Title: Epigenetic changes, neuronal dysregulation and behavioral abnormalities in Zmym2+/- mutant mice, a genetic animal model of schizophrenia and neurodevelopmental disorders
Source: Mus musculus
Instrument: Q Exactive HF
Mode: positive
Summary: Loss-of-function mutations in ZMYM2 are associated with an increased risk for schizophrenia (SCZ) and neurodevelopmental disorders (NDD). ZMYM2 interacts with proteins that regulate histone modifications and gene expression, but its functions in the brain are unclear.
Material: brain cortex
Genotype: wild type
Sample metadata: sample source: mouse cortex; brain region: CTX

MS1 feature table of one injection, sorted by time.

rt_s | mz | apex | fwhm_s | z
418 | 165.055 | 8.3e5 | 2 | 1
418 | 136.076 | 5.3e5 | 2 | 1
418 | 406.132 | 3.8e5 | 3 | -
419 | 116.107 | 1.9e6 | 3 | -
419 | 165.055 | 6.1e5 | 2 | -
419 | 158.027 | 3.5e5 | 11 | -
419 | 118.087 | 2.8e5 | 9 | -
419 | 198.186 | 1.4e6 | 2 | -
419 | 196.170 | 8.4e5 | 1 | -
419 | 126.022 | 4.8e5 | 3 | -
420 | 74.097 | 1.9e6 | 1 | -
420 | 100.076 | 1.7e6 | 1 | 1
420 | 186.124 | 4.0e5 | 8 | -
420 | 165.114 | 3.3e5 | 3 | -
421 | 158.154 | 2.4e6 | 1 | -
421 | 196.170 | 8.8e5 | 2 | -
421 | 144.982 | 5.4e5 | 2 | -
421 | 118.087 | 2.6e5 | 3 | -
421 | 116.107 | 1.3e6 | 2 | -
421 | 100.076 | 1.7e6 | 2 | -
421 | 138.128 | 2.7e5 | 2 | -
421 | 365.277 | 3.0e5 | 4 | 1
422 | 327.080 | 5.9e5 | 6 | 1
422 | 159.158 | 4.6e5 | 1 | 1
422 | 349.062 | 2.6e5 | 6 | -
422 | 305.098 | 2.2e6 | 6 | 1
422 | 125.091 | 1.2e6 | 4 | -
423 | 146.165 | 1.4e6 | 9 | 1
423 | 148.061 | 8.4e5 | 2 | 1
423 | 125.071 | 2.6e5 | 8 | -
423 | 138.128 | 3.6e5 | 3 | 1
423 | 137.046 | 3.0e5 | 3 | -
423 | 118.086 | 2.6e5 | 2 | -
423 | 144.982 | 5.6e5 | 12 | -
424 | 100.076 | 1.8e6 | 3 | -
424 | 148.061 | 7.3e5 | 1 | -
424 | 126.022 | 5.6e5 | 3 | -
424 | 159.157 | 5.4e5 | 1 | 1
424 | 114.067 | 2.0e6 | 8 | 1
424 | 198.185 | 1.5e6 | 5 | -
424 | 123.056 | 3.3e5 | 22 | -
424 | 132.102 | 2.5e6 | 1 | -
424 | 100.076 | 1.7e6 | 2 | -
424 | 118.087 | 2.9e5 | 4 | 1
425 | 86.096 | 9.0e5 | 1 | -
425 | 158.027 | 3.5e5 | 3 | -
425 | 148.061 | 5.6e5 | 3 | -
425 | 125.091 | 7.5e5 | 4 | -
426 | 189.087 | 6.1e5 | 2 | -
426 | 100.076 | 1.8e6 | 4 | 1
426 | 189.087 | 5.8e5 | 2 | 1
426 | 176.066 | 4.2e5 | 2 | -
426 | 87.055 | 4.1e5 | 10 | -
426 | 211.069 | 2.7e5 | 4 | -
427 | 90.091 | 1.2e6 | 4 | 1
427 | 176.066 | 6.2e5 | 1 | 1
428 | 198.186 | 1.5e6 | 2 | -
428 | 114.067 | 1.4e6 | 9 | -
428 | 196.170 | 8.1e5 | 1 | -
428 | 158.027 | 3.4e5 | 2 | 1
428 | 785.653 | 2.9e5 | 4 | 1
429 | 133.105 | 1.3e6 | 2 | -
429 | 150.058 | 1.2e6 | 1 | -
429 | 186.124 | 4.7e5 | 5 | -
429 | 116.107 | 4.0e5 | 2 | -
429 | 146.165 | 1.3e6 | 3 | -
429 | 196.170 | 8.7e5 | 3 | -
429 | 130.087 | 3.1e5 | 3 | -
430 | 158.027 | 2.9e5 | 2 | -
431 | 87.055 | 4.5e5 | 6 | -
431 | 198.185 | 1.4e6 | 5 | -
431 | 152.054 | 2.8e5 | 2 | -
431 | 86.096 | 2.1e6 | 3 | -
431 | 146.165 | 1.3e6 | 3 | -
431 | 194.022 | 3.9e5 | 4 | -
431 | 192.160 | 2.2e6 | 4 | 1
432 | 133.032 | 1.1e6 | 3 | 1
432 | 759.637 | 6.2e5 | 5 | 1
432 | 757.621 | 3.8e5 | 5 | 1
432 | 295.166 | 3.1e5 | 30 | 1
432 | 196.170 | 9.0e5 | 4 | -
432 | 104.053 | 4.6e5 | 4 | 1
433 | 102.128 | 6.4e5 | 7 | -
433 | 86.096 | 2.6e6 | 2 | -
433 | 81.288 | 4.1e5 | 2 | -
434 | 367.150 | 2.7e5 | 4 | 1
434 | 184.074 | 1.1e6 | 2 | -
434 | 158.027 | 3.3e5 | 7 | -
435 | 150.058 | 2.9e6 | 3 | -
435 | 101.071 | 1.4e6 | 1 | -
435 | 196.170 | 8.2e5 | 3 | -
435 | 102.128 | 7.8e5 | 2 | -
435 | 130.087 | 4.1e5 | 6 | -
435 | 81.288 | 1.3e6 | 5 | -
435 | 114.067 | 8.8e5 | 2 | -
435 | 734.615 | 8.0e5 | 5 | 1
435 | 81.289 | 6.4e5 | 5 | -
435 | 182.899 | 3.5e5 | 4 | -
436 | 81.400 | 5.2e5 | 4 | -
436 | 81.065 | 3.7e5 | 4 | -
